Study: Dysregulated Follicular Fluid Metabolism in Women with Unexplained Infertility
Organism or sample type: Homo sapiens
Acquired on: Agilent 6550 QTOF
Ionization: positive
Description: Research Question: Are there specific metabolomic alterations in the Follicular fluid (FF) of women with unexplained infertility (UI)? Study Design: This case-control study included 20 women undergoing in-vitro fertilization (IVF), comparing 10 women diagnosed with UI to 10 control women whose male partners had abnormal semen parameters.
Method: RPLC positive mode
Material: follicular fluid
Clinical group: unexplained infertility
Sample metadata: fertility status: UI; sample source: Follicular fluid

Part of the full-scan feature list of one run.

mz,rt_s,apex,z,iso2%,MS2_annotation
704.6227,704,1.9e4,-,-,
910.8457,704,1.8e4,1,-,
912.8588,704,1.5e4,1,-,
893.8312,704,1.4e4,-,-,
894.8469,704,1.3e4,1,-,
868.7259,704,1.2e4,1,-,
834.7421,704,1.2e4,1,-,
369.3471,707,7.6e5,1,3,
872.7606,707,3.6e5,1,-,
898.7760,707,3.5e5,1,-,
848.7598,707,1.5e5,1,-,
896.7591,707,1.0e5,1,-,
878.6919,707,9.1e4,-,-,PC O-44:5; C52H96NO7P [M+H]+
922.7740,707,8.3e4,1,-,
846.7436,707,7.7e4,1,-,
870.7435,707,7.5e4,1,-,
695.5640,707,2.6e4,1,20,
860.7586,707,2.2e4,1,-,
894.7411,707,2.2e4,1,-,
920.7582,707,2.0e4,1,-,
854.6912,707,1.6e4,-,-,
884.7582,707,1.6e4,1,-,
836.7570,707,1.3e4,1,-,
946.7733,707,1.2e4,1,-,
824.7566,707,1.1e4,1,-,
900.7920,710,9.2e5,1,-,
874.7768,710,6.8e5,1,-,
924.7907,710,2.4e5,1,-,
886.7742,710,5.2e4,1,-,
948.7888,710,4.0e4,1,-,
575.4951,710,3.8e4,1,-,
671.5644,710,3.4e4,1,24,
862.7738,710,3.0e4,1,-,
912.7886,710,2.6e4,1,-,
855.7241,710,1.9e4,1,-,
910.7626,710,1.7e4,1,-,
599.4942,710,1.2e4,1,-,
902.8072,713,1.8e6,1,-,
876.7923,713,6.9e5,1,-,
926.8069,713,4.3e5,1,-,
